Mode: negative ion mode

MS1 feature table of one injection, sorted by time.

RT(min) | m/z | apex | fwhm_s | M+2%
12.34 | 102.951 | 2.0e1 | 9 | -
12.34 | 101.938 | 9.1e0 | 7 | -
12.35 | 137.008 | 3.1e1 | 14 | -
12.35 | 405.273 | 2.6e1 | 18 | -
12.35 | 114.936 | 1.4e1 | 16 | -
12.35 | 199.851 | 1.3e1 | 5 | -
12.35 | 173.872 | 1.3e1 | 5 | -
12.35 | 118.993 | 4.8e0 | 3 | -
12.36 | 172.830 | 2.3e1 | 5 | -
12.36 | 118.927 | 1.0e1 | 7 | -
12.37 | 485.288 | 2.7e1 | 11 | -
12.37 | 123.900 | 4.4e0 | 8 | -
12.38 | 174.831 | 8.8e0 | 3 | -
12.38 | 513.953 | 6.1e0 | 4 | -
12.39 | 136.891 | 1.7e1 | 6 | -
12.39 | 163.864 | 8.2e0 | 3 | -
12.40 | 445.241 | 1.0e1 | 6 | -
12.41 | 145.930 | 1.1e1 | 2 | -
12.41 | 217.865 | 5.1e0 | 3 | -
12.41 | 172.834 | 2.6e1 | 7 | -
12.41 | 293.175 | 9.1e0 | 4 | -
12.42 | 176.841 | 7.4e0 | 4 | -
12.43 | 405.265 | 2.5e1 | 7 | -
12.43 | 197.812 | 2.3e1 | 14 | -
12.43 | 102.947 | 1.7e1 | 4 | -
12.44 | 163.870 | 5.8e0 | 3 | -
12.44 | 187.986 | 4.1e0 | 4 | -
12.45 | 199.857 | 1.5e1 | 5 | -
12.46 | 134.891 | 2.9e1 | 7 | -
12.46 | 195.815 | 2.4e1 | 5 | -
12.47 | 265.139 | 8.8e0 | 4 | -
12.48 | 199.804 | 1.3e1 | 4 | -
12.49 | 381.244 | 7.1e0 | 7 | -
12.50 | 125.873 | 2.3e1 | 7 | -
12.50 | 134.989 | 1.1e1 | 7 | -
12.51 | 134.984 | 7.1e0 | 7 | -
12.54 | 102.946 | 1.4e1 | 3 | -
12.55 | 141.865 | 8.1e0 | 3 | -
12.56 | 216.857 | 1.2e1 | 5 | -
12.57 | 445.234 | 1.2e1 | 6 | -
12.57 | 143.987 | 3.0e0 | 5 | -
12.57 | 118.903 | 5.1e0 | 4 | -
12.59 | 100.934 | 3.6e1 | 13 | -
12.59 | 168.840 | 2.1e1 | 11 | -
12.61 | 174.833 | 1.8e1 | 2 | -
12.61 | 136.896 | 1.5e1 | 4 | -
12.61 | 496.722 | 3.0e0 | 3 | -
12.62 | 312.177 | 1.1e1 | 6 | -
12.62 | 163.868 | 9.4e0 | 5 | -
12.62 | 113.924 | 4.2e0 | 4 | -
12.63 | 102.949 | 1.3e1 | 4 | -
12.65 | 112.987 | 1.2e1 | 7 | -
12.66 | 143.867 | 5.1e0 | 3 | -
12.67 | 127.871 | 1.7e1 | 6 | -
12.68 | 188.852 | 7.8e0 | 3 | -
12.68 | 170.832 | 2.2e1 | 5 | -
12.68 | 113.930 | 1.1e1 | 3 | -
12.68 | 173.873 | 7.1e0 | 5 | -
12.69 | 172.835 | 2.0e1 | 5 | -
12.69 | 199.852 | 1.3e1 | 4 | -
12.69 | 270.868 | 4.1e0 | 6 | -
12.70 | 125.876 | 2.6e1 | 8 | -
12.70 | 101.941 | 8.0e0 | 4 | -
12.70 | 197.869 | 3.0e0 | 4 | -
12.71 | 123.901 | 6.1e0 | 4 | -
12.72 | 137.007 | 2.7e1 | 6 | -
12.72 | 197.807 | 2.4e1 | 5 | -
12.72 | 118.926 | 1.5e1 | 5 | -
12.72 | 265.144 | 9.1e0 | 4 | -
12.72 | 446.241 | 3.0e0 | 4 | -
12.73 | 216.858 | 1.0e1 | 4 | -
12.75 | 102.949 | 2.0e1 | 3 | -
12.76 | 241.797 | 7.2e0 | 6 | -
12.77 | 518.939 | 5.1e0 | 4 | -
12.78 | 195.812 | 2.2e1 | 13 | -
12.78 | 113.929 | 1.0e1 | 4 | -
12.79 | 172.832 | 2.0e1 | 5 | -
12.79 | 173.875 | 6.1e0 | 4 | -
12.80 | 103.922 | 6.1e0 | 8 | -
12.80 | 339.205 | 4.1e0 | 5 | -
12.81 | 309.176 | 2.4e1 | 4 | -
12.83 | 159.870 | 9.8e0 | 2 | -
12.84 | 162.987 | 6.8e0 | 3 | -
12.84 | 128.926 | 5.1e0 | 5 | -
12.84 | 205.840 | 4.1e0 | 4 | -
12.85 | 160.849 | 1.6e1 | 13 | -
12.87 | 168.840 | 2.2e1 | 12 | -
12.87 | 206.829 | 1.0e1 | 6 | -
12.89 | 405.271 | 2.8e1 | 9 | -
12.90 | 141.868 | 6.1e0 | 5 | -
12.90 | 134.897 | 3.1e1 | 9 | -
12.90 | 309.179 | 2.4e1 | 5 | -
12.91 | 170.835 | 3.2e1 | 6 | -
12.91 | 195.811 | 1.6e1 | 8 | -
12.92 | 172.834 | 3.0e1 | 12 | -
12.92 | 174.872 | 1.2e1 | 4 | -
12.92 | 118.905 | 7.8e0 | 11 | -
12.92 | 128.932 | 6.1e0 | 5 | -
12.92 | 250.157 | 4.1e0 | 4 | -
12.93 | 162.843 | 1.5e1 | 5 | -
12.94 | 160.843 | 1.6e1 | 6 | -
12.94 | 135.892 | 6.5e0 | 4 | -
12.94 | 353.216 | 6.1e0 | 4 | -
12.95 | 136.895 | 1.8e1 | 4 | -
12.95 | 102.947 | 1.5e1 | 3 | -
12.96 | 199.853 | 2.1e1 | 8 | -
12.96 | 216.862 | 9.1e0 | 5 | -
12.96 | 134.870 | 6.7e0 | 5 | -
12.97 | 206.971 | 9.1e0 | 5 | -
12.99 | 125.928 | 1.6e1 | 8 | -
13.01 | 134.984 | 5.1e0 | 6 | -
13.01 | 118.900 | 4.1e0 | 5 | -
13.01 | 153.872 | 4.1e0 | 3 | -
13.02 | 353.223 | 8.1e0 | 3 | -
13.02 | 103.924 | 5.7e0 | 5 | -
13.03 | 174.836 | 1.9e1 | 6 | -
13.04 | 137.010 | 3.3e1 | 17 | -
13.04 | 161.867 | 1.7e1 | 11 | -
13.04 | 101.931 | 6.0e0 | 4 | -
13.04 | 143.879 | 3.0e0 | 3 | -
13.05 | 114.934 | 1.8e1 | 6 | -
13.05 | 118.927 | 1.2e1 | 3 | -
13.06 | 195.817 | 1.6e1 | 7 | -
13.06 | 125.876 | 1.2e1 | 8 | -
13.06 | 174.863 | 1.1e1 | 6 | -
13.06 | 135.897 | 7.3e0 | 8 | -
13.06 | 118.993 | 6.1e0 | 6 | -
13.07 | 405.263 | 3.1e1 | 6 | -
13.07 | 119.916 | 6.5e0 | 3 | -
13.07 | 263.168 | 2.2e1 | 8 | -
13.07 | 113.928 | 7.1e0 | 14 | -
13.08 | 174.829 | 1.1e1 | 3 | -
13.08 | 146.933 | 7.1e0 | 5 | -
13.10 | 168.836 | 2.3e1 | 6 | -
13.11 | 293.180 | 1.0e1 | 5 | -
13.12 | 405.270 | 2.6e1 | 5 | -
13.12 | 128.931 | 4.6e0 | 2 | -
13.12 | 118.984 | 4.1e0 | 5 | -
13.12 | 138.867 | 3.0e0 | 4 | -
13.12 | 122.894 | 7.0e0 | 4 | -
13.13 | 200.853 | 1.4e1 | 4 | -
13.14 | 136.889 | 2.0e1 | 6 | -
13.14 | 127.874 | 1.1e1 | 5 | -
13.14 | 102.948 | 1.1e1 | 3 | -
13.14 | 206.830 | 6.1e0 | 5 | -
13.15 | 112.987 | 1.2e1 | 5 | -
13.15 | 741.512 | 4.1e0 | 6 | -
13.16 | 160.846 | 1.6e1 | 4 | -
13.16 | 164.834 | 6.1e0 | 8 | -
13.17 | 309.175 | 2.7e1 | 4 | -
13.17 | 486.278 | 2.0e1 | 3 | -
13.18 | 114.936 | 1.9e1 | 5 | -
13.18 | 325.184 | 1.5e1 | 4 | -
13.18 | 287.769 | 5.1e0 | 5 | -
13.18 | 170.835 | 3.1e1 | 6 | -
13.18 | 405.269 | 2.3e1 | 5 | -
13.18 | 155.862 | 4.1e0 | 4 | -
13.18 | 276.771 | 3.0e0 | 4 | -
13.19 | 172.836 | 3.2e1 | 8 | -
13.19 | 206.976 | 1.2e1 | 11 | -
13.20 | 197.805 | 1.5e1 | 4 | -
13.20 | 135.901 | 6.1e0 | 5 | -
13.21 | 142.946 | 4.1e0 | 6 | -
13.22 | 136.892 | 2.2e1 | 5 | -
13.22 | 168.834 | 1.6e1 | 4 | -
13.23 | 168.839 | 2.0e1 | 6 | -
13.23 | 118.990 | 7.1e0 | 2 | -
13.23 | 174.832 | 1.4e1 | 4 | -
13.23 | 141.873 | 7.1e0 | 5 | -
13.24 | 197.869 | 6.1e0 | 5 | -
13.25 | 113.925 | 7.1e0 | 7 | -
13.26 | 263.169 | 2.3e1 | 6 | -
13.26 | 206.971 | 1.2e1 | 4 | -
13.26 | 142.946 | 4.1e0 | 6 | -
13.27 | 112.984 | 1.0e1 | 6 | -
13.27 | 475.815 | 4.9e0 | 5 | -
13.28 | 134.986 | 6.1e0 | 5 | -
13.28 | 153.881 | 6.1e0 | 4 | -
13.29 | 134.896 | 3.5e1 | 7 | -
13.29 | 199.857 | 2.1e1 | 3 | -
13.29 | 160.844 | 1.5e1 | 12 | -
13.29 | 142.940 | 5.1e0 | 5 | -
13.30 | 713.186 | 8.1e0 | 5 | -
13.30 | 206.975 | 8.1e0 | 3 | -
13.30 | 299.252 | 8.1e0 | 3 | -
13.30 | 184.872 | 6.1e0 | 5 | -
13.31 | 172.832 | 2.6e1 | 6 | -
13.31 | 136.892 | 2.2e1 | 6 | -
13.31 | 174.870 | 1.5e1 | 8 | -
13.33 | 199.854 | 2.3e1 | 3 | -
13.33 | 118.926 | 1.4e1 | 5 | -
13.33 | 129.934 | 6.1e0 | 6 | -
13.33 | 180.862 | 5.1e0 | 4 | -
13.34 | 163.864 | 1.2e1 | 2 | -
13.34 | 135.900 | 7.1e0 | 4 | -
13.34 | 208.830 | 8.1e0 | 5 | -
13.35 | 486.291 | 2.0e1 | 6 | -
13.35 | 114.936 | 1.7e1 | 3 | -
13.36 | 195.811 | 9.5e0 | 4 | -
13.37 | 309.171 | 1.5e1 | 4 | -
13.37 | 216.861 | 1.3e1 | 3 | -
13.38 | 161.860 | 9.1e0 | 3 | -
13.40 | 326.186 | 6.8e0 | 3 | -
13.40 | 118.905 | 1.0e1 | 4 | -
13.40 | 159.868 | 9.1e0 | 6 | -
13.41 | 112.982 | 1.1e1 | 4 | -
13.42 | 125.929 | 2.0e1 | 15 | -
13.42 | 195.816 | 1.2e1 | 5 | -
13.43 | 117.932 | 2.5e1 | 5 | -
13.44 | 170.835 | 3.2e1 | 17 | -
13.44 | 126.930 | 4.1e0 | 8 | -
13.44 | 168.986 | 3.0e0 | 6 | -
13.45 | 216.854 | 1.1e1 | 5 | -
13.45 | 199.803 | 1.0e1 | 3 | -
13.45 | 265.157 | 8.1e0 | 6 | -
13.46 | 102.945 | 1.4e1 | 9 | -
13.47 | 125.873 | 1.2e1 | 6 | -
13.47 | 542.718 | 5.5e0 | 4 | -
13.47 | 741.450 | 5.1e0 | 5 | -
13.48 | 155.867 | 8.1e0 | 3 | -
13.48 | 128.929 | 7.1e0 | 16 | -
13.49 | 199.856 | 2.8e1 | 5 | -
13.50 | 216.855 | 1.3e1 | 4 | -
13.50 | 161.866 | 1.0e1 | 6 | -
13.50 | 162.982 | 8.1e0 | 6 | -
13.51 | 325.185 | 2.1e1 | 9 | -
13.51 | 199.853 | 2.6e1 | 9 | -
13.53 | 118.933 | 1.1e1 | 8 | -
13.53 | 270.861 | 6.1e0 | 4 | -
13.55 | 114.936 | 1.5e1 | 5 | -
13.55 | 198.860 | 6.1e0 | 5 | -
13.55 | 217.856 | 4.1e0 | 4 | -
13.56 | 125.872 | 1.2e1 | 4 | -
13.56 | 812.485 | 3.0e0 | 3 | -
13.56 | 120.899 | 4.1e0 | 7 | -
13.57 | 112.989 | 1.1e1 | 5 | -
13.57 | 113.924 | 8.1e0 | 15 | -
13.59 | 405.269 | 3.3e1 | 11 | -
13.59 | 183.017 | 1.1e1 | 5 | -
13.60 | 118.928 | 1.5e1 | 5 | -
13.60 | 151.876 | 4.1e0 | 5 | -
13.61 | 172.829 | 2.0e1 | 4 | -
13.61 | 158.945 | 3.0e0 | 4 | -
13.62 | 486.279 | 1.9e1 | 4 | -
13.62 | 210.830 | 7.1e0 | 2 | -
13.62 | 146.934 | 7.1e0 | 5 | -
13.62 | 741.493 | 6.1e0 | 3 | -
13.63 | 102.952 | 1.1e1 | 4 | -
13.64 | 134.893 | 3.9e1 | 23 | -
13.64 | 306.744 | 7.1e0 | 7 | -
13.65 | 216.848 | 1.4e1 | 9 | -
13.65 | 183.017 | 8.1e0 | 4 | -
13.66 | 144.923 | 2.1e1 | 4 | -
13.66 | 162.840 | 9.4e0 | 7 | -
13.67 | 293.185 | 1.5e1 | 3 | -
13.67 | 160.843 | 1.3e1 | 4 | -
13.67 | 118.992 | 5.1e0 | 4 | -
13.67 | 325.186 | 2.1e1 | 3 | -
13.67 | 270.865 | 6.1e0 | 5 | -
13.69 | 112.986 | 8.1e0 | 10 | -
13.71 | 311.168 | 1.5e1 | 4 | -
13.71 | 125.874 | 8.1e0 | 5 | -
13.72 | 705.451 | 9.4e0 | 3 | -
13.72 | 136.889 | 2.2e1 | 5 | -
13.73 | 127.931 | 6.1e0 | 7 | -
13.74 | 161.869 | 1.2e1 | 8 | -
13.74 | 135.892 | 7.5e0 | 4 | -
13.75 | 123.903 | 1.0e1 | 5 | -
13.75 | 637.163 | 6.1e0 | 5 | -
13.76 | 172.832 | 2.5e1 | 5 | -
13.77 | 216.856 | 1.1e1 | 3 | -
13.77 | 162.983 | 7.1e0 | 5 | -
13.77 | 451.311 | 3.0e0 | 3 | -
13.78 | 117.928 | 3.5e1 | 28 | -
13.79 | 486.293 | 1.3e1 | 3 | -
13.79 | 132.923 | 5.1e0 | 3 | -
13.80 | 353.202 | 2.6e1 | 11 | -
13.80 | 125.927 | 2.4e1 | 6 | -
13.80 | 113.926 | 1.1e1 | 7 | -
13.80 | 206.977 | 8.1e0 | 4 | -
13.81 | 137.012 | 1.9e1 | 7 | -
13.82 | 168.841 | 2.8e1 | 3 | -
13.83 | 195.810 | 8.1e0 | 3 | -
13.83 | 200.854 | 1.5e1 | 8 | -
13.84 | 405.266 | 2.7e1 | 3 | -
13.84 | 137.007 | 1.6e1 | 6 | -
13.84 | 197.859 | 9.0e0 | 7 | -
13.85 | 184.864 | 1.0e1 | 4 | -
13.85 | 234.830 | 1.0e1 | 2 | -
13.85 | 164.841 | 6.1e0 | 4 | -
13.85 | 155.870 | 5.1e0 | 6 | -
13.86 | 325.188 | 2.2e1 | 6 | -
13.86 | 118.896 | 6.1e0 | 3 | -
13.86 | 397.220 | 4.1e0 | 4 | -
13.87 | 102.943 | 1.1e1 | 4 | -
13.89 | 170.835 | 2.9e1 | 5 | -
13.89 | 125.869 | 8.1e0 | 4 | -
13.89 | 128.935 | 7.1e0 | 7 | -
13.91 | 144.925 | 1.8e1 | 4 | -
13.92 | 118.929 | 1.3e1 | 4 | -
13.92 | 486.284 | 1.3e1 | 3 | -
13.92 | 296.789 | 7.1e0 | 5 | -
13.94 | 326.185 | 5.1e0 | 5 | -
13.94 | 200.855 | 2.0e1 | 6 | -
13.94 | 114.937 | 1.8e1 | 22 | -
13.94 | 229.020 | 4.1e0 | 5 | -
13.95 | 136.894 | 2.1e1 | 22 | -
13.95 | 406.258 | 8.1e0 | 12 | -
13.95 | 178.863 | 6.1e0 | 4 | -
13.95 | 118.020 | 5.0e0 | 7 | -
13.97 | 144.919 | 1.8e1 | 3 | -
13.97 | 353.206 | 1.7e1 | 6 | -
13.97 | 174.831 | 1.4e1 | 4 | -
13.97 | 172.865 | 1.2e1 | 4 | -
13.99 | 137.011 | 2.0e1 | 5 | -
13.99 | 112.987 | 1.5e1 | 6 | -
14.00 | 101.927 | 1.5e1 | 5 | -
14.00 | 118.932 | 1.3e1 | 7 | -
14.00 | 113.928 | 1.1e1 | 16 | -
14.00 | 128.929 | 9.1e0 | 7 | -
14.00 | 172.832 | 2.5e1 | 2 | -
14.00 | 174.866 | 1.7e1 | 5 | -
14.00 | 183.014 | 1.0e1 | 6 | -
14.01 | 125.877 | 5.1e0 | 5 | -
14.02 | 485.281 | 2.9e1 | 11 | -
14.02 | 425.261 | 4.1e0 | 5 | -
14.03 | 405.270 | 3.3e1 | 18 | -
14.03 | 321.214 | 1.1e1 | 6 | -
14.03 | 102.956 | 8.0e0 | 3 | -
14.04 | 707.463 | 1.2e1 | 4 | -
14.04 | 153.875 | 6.1e0 | 4 | -
14.05 | 200.858 | 2.4e1 | 6 | -
14.05 | 208.825 | 1.3e1 | 6 | -
14.05 | 637.142 | 8.8e0 | 4 | -
14.05 | 135.899 | 8.1e0 | 9 | -
14.05 | 293.176 | 1.5e1 | 4 | -
14.05 | 465.309 | 9.0e0 | 3 | -
14.05 | 779.507 | 4.1e0 | 4 | -
14.06 | 186.877 | 3.0e0 | 3 | -
14.07 | 457.783 | 6.1e0 | 5 | -
14.07 | 469.207 | 5.2e0 | 5 | -
14.08 | 201.855 | 5.1e0 | 5 | -
14.09 | 137.006 | 2.1e1 | 9 | -
14.10 | 172.833 | 2.3e1 | 6 | -
14.10 | 293.179 | 1.6e1 | 5 | -
14.10 | 126.934 | 4.2e0 | 4 | -
14.10 | 138.893 | 3.0e0 | 5 | -
14.11 | 421.231 | 1.1e1 | 6 | -
14.11 | 197.808 | 1.0e1 | 7 | -
14.11 | 125.872 | 5.1e0 | 8 | -
14.11 | 128.931 | 8.4e0 | 3 | -
14.11 | 161.868 | 8.1e0 | 5 | -
14.11 | 141.920 | 3.0e0 | 6 | -
14.12 | 144.923 | 2.4e1 | 12 | -
14.12 | 486.305 | 9.1e0 | 3 | -
14.12 | 160.851 | 9.1e0 | 4 | -
14.12 | 120.898 | 5.1e0 | 6 | -
14.13 | 325.187 | 3.1e1 | 8 | -
14.14 | 102.932 | 1.3e1 | 8 | -
14.14 | 118.932 | 1.1e1 | 3 | -
14.14 | 167.864 | 5.1e0 | 4 | -
14.15 | 168.840 | 1.8e1 | 3 | -
14.15 | 171.873 | 7.1e0 | 5 | -
14.16 | 265.150 | 6.1e0 | 4 | -
14.17 | 208.819 | 1.1e1 | 4 | -
14.17 | 263.159 | 6.1e0 | 3 | -
14.17 | 714.169 | 6.1e0 | 5 | -
14.17 | 397.713 | 4.1e0 | 5 | -
14.18 | 101.933 | 1.4e1 | 6 | -
14.18 | 135.895 | 6.1e0 | 2 | -
14.19 | 200.855 | 2.3e1 | 9 | -
14.20 | 637.142 | 1.1e1 | 4 | -
14.20 | 169.893 | 5.7e0 | 4 | -
14.21 | 144.927 | 1.7e1 | 4 | -
14.22 | 457.807 | 6.8e0 | 3 | -
14.22 | 736.473 | 5.1e0 | 4 | -
14.22 | 293.177 | 1.2e1 | 6 | -
14.22 | 118.898 | 8.6e0 | 5 | -
14.23 | 113.931 | 1.3e1 | 6 | -
14.24 | 174.866 | 2.2e1 | 13 | -
14.24 | 168.838 | 2.0e1 | 6 | -
14.25 | 263.176 | 8.1e0 | 6 | -
14.25 | 126.935 | 7.1e0 | 4 | -
14.25 | 104.934 | 5.1e0 | 6 | -
14.26 | 112.983 | 1.9e1 | 8 | -
14.27 | 300.879 | 5.1e0 | 4 | -
14.28 | 405.265 | 3.2e1 | 4 | -
14.28 | 178.866 | 7.1e0 | 4 | -
14.29 | 125.928 | 2.5e1 | 7 | -
14.30 | 136.894 | 2.3e1 | 6 | -
14.30 | 208.833 | 1.0e1 | 4 | -
14.30 | 486.284 | 8.1e0 | 4 | -
14.31 | 170.836 | 2.7e1 | 5 | -
14.31 | 168.840 | 1.9e1 | 6 | -
14.31 | 137.008 | 1.9e1 | 9 | -
14.31 | 120.896 | 5.1e0 | 3 | -
14.32 | 102.954 | 7.5e0 | 5 | -
14.32 | 1001.287 | 6.1e0 | 4 | -
14.33 | 114.935 | 2.6e1 | 4 | -
14.33 | 118.926 | 1.9e1 | 2 | -
